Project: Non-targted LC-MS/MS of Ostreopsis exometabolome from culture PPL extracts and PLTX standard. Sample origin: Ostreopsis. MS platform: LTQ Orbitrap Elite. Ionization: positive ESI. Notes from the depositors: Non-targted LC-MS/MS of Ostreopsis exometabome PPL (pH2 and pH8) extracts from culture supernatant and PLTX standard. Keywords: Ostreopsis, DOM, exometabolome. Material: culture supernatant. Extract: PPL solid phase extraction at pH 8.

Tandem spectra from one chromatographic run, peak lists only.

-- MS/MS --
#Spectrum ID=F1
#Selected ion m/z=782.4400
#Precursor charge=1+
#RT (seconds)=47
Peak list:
- 637.2308 | 4
- 541.4424 | 5
- 508.6029 | 7
- 500.6045 | 4
- 449.7870 | 4
- 429.9862 | 5
- 392.7017 | 5
- 372.7367 | 11
- 316.7749 | 5
- 314.7769 | 19
- 258.8171 | 34
- 256.8199 | 100
- 254.8232 | 55
- 200.8586 | 10
- 198.8615 | 42
- 196.8649 | 34
- 195.0385 | 5
- 167.0931 | 5
- 164.9707 | 4
- 162.0333 | 4
- 143.9388 | 4
- 138.9059 | 8
- 137.8457 | 5
- 115.8392 | 4
- 82.9444 | 12
- 80.9475 | 53
- 75.9865 | 5
- 51.0106 | 5

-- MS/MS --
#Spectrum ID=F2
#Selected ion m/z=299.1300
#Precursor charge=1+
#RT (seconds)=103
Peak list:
- 299.1338 | 38
- 271.1379 | 14
- 254.1102 | 1
- 251.1400 | 1
- 249.1343 | 4
- 221.1398 | 2
- 162.0747 | 2
- 150.0748 | 2
- 150.0656 | 3
- 133.0484 | 2
- 128.0700 | 1
- 124.0856 | 3
- 124.0777 | 3
- 124.0708 | 1
- 123.0735 | 8
- 123.0675 | 1
- 122.0711 | 100
- 81.0445 | 3

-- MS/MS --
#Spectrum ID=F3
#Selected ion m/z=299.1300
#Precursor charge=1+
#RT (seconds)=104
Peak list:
- 299.1337 | 41
- 271.1381 | 15
- 254.1104 | 1
- 251.1401 | 1
- 249.1343 | 3
- 221.1395 | 2
- 162.0750 | 2
- 150.0755 | 2
- 150.0663 | 3
- 133.0480 | 2
- 124.0855 | 3
- 124.0781 | 3
- 123.0735 | 8
- 122.0712 | 100
- 81.0444 | 4

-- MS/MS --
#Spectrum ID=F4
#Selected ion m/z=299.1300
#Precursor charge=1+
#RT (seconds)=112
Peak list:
- 299.1341 | 40
- 271.1382 | 15
- 251.1401 | 1
- 249.1344 | 3
- 221.1393 | 1
- 162.0744 | 2
- 150.0752 | 2
- 150.0656 | 3
- 133.0485 | 2
- 124.0855 | 3
- 124.0777 | 3
- 124.0698 | 1
- 123.0736 | 9
- 122.0712 | 100
- 81.0445 | 3

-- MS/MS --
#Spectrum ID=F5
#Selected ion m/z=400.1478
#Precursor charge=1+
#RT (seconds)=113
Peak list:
- 400.1456 | 13
- 315.0937 | 3
- 314.0856 | 1
- 281.1063 | 3
- 253.1115 | 3
- 249.1343 | 1
- 241.1115 | 25
- 221.1381 | 1
- 219.1235 | 2
- 167.0925 | 5
- 154.0434 | 1
- 149.0820 | 3
- 139.0976 | 3
- 137.0816 | 2
- 124.0867 | 4
- 123.0789 | 7
- 122.0711 | 100
- 120.0476 | 8
- 118.0320 | 4
- 115.0210 | 9
- 110.0711 | 3
- 81.0444 | 2

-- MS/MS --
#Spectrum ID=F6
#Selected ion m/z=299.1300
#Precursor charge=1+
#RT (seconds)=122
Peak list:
- 299.1337 | 39
- 271.1378 | 14
- 254.1115 | 1
- 249.1346 | 4
- 221.1389 | 1
- 162.0747 | 2
- 150.0749 | 2
- 150.0658 | 3
- 133.0482 | 2
- 124.0852 | 3
- 124.0778 | 3
- 123.0734 | 8
- 122.0711 | 100
- 110.0711 | 1
- 81.0444 | 3

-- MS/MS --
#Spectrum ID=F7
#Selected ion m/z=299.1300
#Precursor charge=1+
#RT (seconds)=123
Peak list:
- 299.1336 | 42
- 271.1381 | 14
- 249.1350 | 4
- 221.1395 | 2
- 162.0741 | 1
- 150.0758 | 2
- 150.0655 | 3
- 139.0982 | 1
- 133.0480 | 2
- 128.0707 | 1
- 124.0870 | 3
- 124.0791 | 3
- 123.0735 | 9
- 122.0711 | 100
- 100.0757 | 1
- 81.0445 | 3

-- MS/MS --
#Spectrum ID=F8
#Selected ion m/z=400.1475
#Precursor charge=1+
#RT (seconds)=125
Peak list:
- 400.1460 | 13
- 315.0935 | 4
- 281.1061 | 3
- 253.1113 | 3
- 241.1113 | 26
- 221.1401 | 1
- 219.1236 | 2
- 167.0926 | 5
- 149.0820 | 3
- 139.0974 | 3
- 137.0814 | 2
- 124.0867 | 4
- 123.0788 | 6
- 122.0710 | 100
- 120.0476 | 7
- 118.0319 | 3
- 115.0210 | 9
- 110.0711 | 3
- 81.0443 | 2

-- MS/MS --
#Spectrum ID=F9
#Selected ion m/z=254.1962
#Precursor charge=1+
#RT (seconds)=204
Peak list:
- 236.2014 | 100
- 236.1659 | 68
- 236.1303 | 84
- 226.1237 | 29
- 223.1149 | 29
- 221.7618 | 28
- 209.1024 | 52
- 208.1349 | 49
- 208.0977 | 44
- 126.9824 | 31
- 110.0713 | 31
- 110.0376 | 28
- 103.0755 | 58
- 80.0298 | 34
- 59.0492 | 31
- 50.0154 | 28

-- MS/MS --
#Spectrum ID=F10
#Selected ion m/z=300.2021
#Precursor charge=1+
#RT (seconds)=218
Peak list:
- 282.2071 | 85
- 282.1217 | 36
- 262.1134 | 36
- 232.1747 | 100
- 231.1699 | 43
- 204.0695 | 33
- 172.1545 | 36
- 170.1485 | 36
- 160.8822 | 36
- 158.0811 | 39
- 155.1263 | 93
- 154.1230 | 96
- 124.0854 | 35
- 114.0911 | 68
- 89.0596 | 55
- 86.0596 | 38
- 83.0492 | 34
- 74.8900 | 30
- 69.8926 | 31
- 65.0970 | 31

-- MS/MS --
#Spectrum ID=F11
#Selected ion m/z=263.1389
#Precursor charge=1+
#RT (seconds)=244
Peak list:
- 263.1416 | 50
- 245.1670 | 3
- 245.1297 | 11
- 245.0925 | 3
- 245.0550 | 2
- 235.1002 | 6
- 219.0766 | 4
- 218.1178 | 3
- 218.0750 | 6
- 217.1339 | 3
- 216.1005 | 2
- 207.1023 | 3
- 203.1068 | 3
- 192.1018 | 3
- 189.1390 | 9
- 185.0945 | 7
- 178.0859 | 23
- 175.1112 | 2
- 175.0871 | 2
- 165.0768 | 3
- 150.0910 | 4
- 147.0794 | 2
- 146.0960 | 4
- 132.0805 | 65
- 124.0753 | 2
- 120.0801 | 4
- 109.0276 | 2
- 58.0648 | 100

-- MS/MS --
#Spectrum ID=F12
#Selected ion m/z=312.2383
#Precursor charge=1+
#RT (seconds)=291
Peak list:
- 294.1330 | 100
- 276.1227 | 2
- 268.2260 | 3
- 254.1064 | 2
- 252.1231 | 2
- 234.1122 | 16
- 210.1200 | 2
- 182.0491 | 4
- 180.1009 | 4
- 173.1323 | 1
- 162.0910 | 24
- 139.8487 | 1
- 119.8758 | 1
- 117.9013 | 1
- 103.0388 | 2
- 78.8923 | 1

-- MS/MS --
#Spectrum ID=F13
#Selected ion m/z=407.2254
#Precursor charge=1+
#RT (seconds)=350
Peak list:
- 407.2288 | 100
- 389.1765 | 1
- 389.1345 | 2
- 350.1876 | 1
- 349.1828 | 21
- 244.0947 | 2
- 122.0711 | 3

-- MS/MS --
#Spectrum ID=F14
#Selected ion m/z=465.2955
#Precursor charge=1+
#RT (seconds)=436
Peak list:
- 448.2880 | 25
- 447.2847 | 100
- 430.2775 | 9
- 429.2743 | 31
- 388.2463 | 14
- 370.2370 | 17
- 345.2554 | 9
- 344.2578 | 23
- 327.2457 | 8
- 326.2470 | 21
- 318.2421 | 12
- 261.1475 | 8
- 250.1801 | 9
- 214.1435 | 17
- 196.1330 | 51
- 180.1381 | 9
- 178.1224 | 61
- 175.1116 | 10
- 168.1382 | 18
- 156.1019 | 14
- 150.1275 | 14
- 133.1010 | 20
- 119.0854 | 13
- 114.0911 | 41
- 107.0852 | 9
- 96.0804 | 11
- 94.0648 | 12
- 88.0390 | 17

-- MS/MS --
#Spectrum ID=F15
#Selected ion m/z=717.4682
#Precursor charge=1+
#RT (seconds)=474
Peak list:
- 717.4688 | 93
- 648.4397 | 1
- 647.4272 | 1
- 515.0812 | 1
- 497.6774 | 1
- 497.1013 | 2
- 465.2675 | 23
- 464.2641 | 100
- 461.5409 | 1
- 421.2356 | 7
- 420.2378 | 34
- 217.1769 | 1
- 216.1747 | 17
- 202.8074 | 1
- 160.1108 | 4
- 132.1009 | 4
- 127.9537 | 1
- 104.1068 | 12
- 75.9118 | 1

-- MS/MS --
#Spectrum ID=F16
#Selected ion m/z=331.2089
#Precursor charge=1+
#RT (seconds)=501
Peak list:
- 331.2427 | 5
- 331.2087 | 100
- 330.2425 | 10

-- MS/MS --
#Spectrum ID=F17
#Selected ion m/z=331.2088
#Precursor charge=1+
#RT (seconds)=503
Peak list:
- 331.2089 | 100
- 229.1823 | 1

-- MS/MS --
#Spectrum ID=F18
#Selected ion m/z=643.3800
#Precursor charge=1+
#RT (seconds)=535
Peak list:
- 643.3764 | 100
- 596.4156 | 1
- 327.1844 | 1
- 291.7290 | 1
- 218.0734 | 1

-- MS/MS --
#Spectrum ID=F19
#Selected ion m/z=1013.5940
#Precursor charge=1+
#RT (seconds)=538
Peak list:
- 1013.5839 | 9
- 934.1363 | 5
- 882.5527 | 46
- 881.5446 | 16
- 831.2895 | 5
- 725.8134 | 6
- 599.8165 | 5
- 596.5108 | 6
- 555.8097 | 5
- 465.2670 | 52
- 464.2632 | 100
- 446.1918 | 5
- 421.2421 | 7
- 420.2375 | 14
- 416.4977 | 5
- 225.9661 | 5
- 217.1774 | 10
- 216.1744 | 12
- 139.0587 | 5
- 103.8719 | 5
- 62.0706 | 4
- 58.0597 | 4
- 57.0372 | 4

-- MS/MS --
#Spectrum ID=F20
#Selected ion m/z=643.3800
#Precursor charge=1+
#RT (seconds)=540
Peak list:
- 643.3768 | 100
- 134.1744 | 1

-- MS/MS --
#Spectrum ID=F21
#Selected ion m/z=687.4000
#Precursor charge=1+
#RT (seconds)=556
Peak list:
- 687.4031 | 100
- 680.5058 | 1
- 331.1045 | 1

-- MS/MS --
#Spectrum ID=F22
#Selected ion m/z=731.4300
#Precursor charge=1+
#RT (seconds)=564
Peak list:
- 731.4297 | 100
- 569.4803 | 2
- 216.4493 | 2

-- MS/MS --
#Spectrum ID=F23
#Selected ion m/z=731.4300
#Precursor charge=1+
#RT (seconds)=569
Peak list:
- 731.4297 | 100
- 534.9081 | 1
- 392.6935 | 1
- 352.8923 | 1
- 311.1512 | 1
- 145.9523 | 1
- 134.1637 | 1

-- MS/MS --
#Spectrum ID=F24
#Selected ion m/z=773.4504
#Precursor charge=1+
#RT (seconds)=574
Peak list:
- 773.4504 | 100

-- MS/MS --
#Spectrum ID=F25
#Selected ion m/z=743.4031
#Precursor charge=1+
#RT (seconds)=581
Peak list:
- 743.4024 | 100
- 686.3987 | 5
- 685.3947 | 16
- 132.1019 | 5
- 104.1066 | 19

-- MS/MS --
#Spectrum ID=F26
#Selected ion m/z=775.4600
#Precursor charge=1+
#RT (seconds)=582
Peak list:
- 775.4560 | 72
- 774.4536 | 100

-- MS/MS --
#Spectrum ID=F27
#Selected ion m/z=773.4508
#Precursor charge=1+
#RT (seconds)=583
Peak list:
- 773.4496 | 100

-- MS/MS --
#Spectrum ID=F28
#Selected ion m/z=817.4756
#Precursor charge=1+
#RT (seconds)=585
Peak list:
- 817.4755 | 100

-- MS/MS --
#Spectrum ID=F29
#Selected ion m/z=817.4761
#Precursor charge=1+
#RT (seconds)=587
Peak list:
- 817.4756 | 100

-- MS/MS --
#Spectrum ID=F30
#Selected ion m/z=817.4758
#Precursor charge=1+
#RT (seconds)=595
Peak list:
- 817.4751 | 100
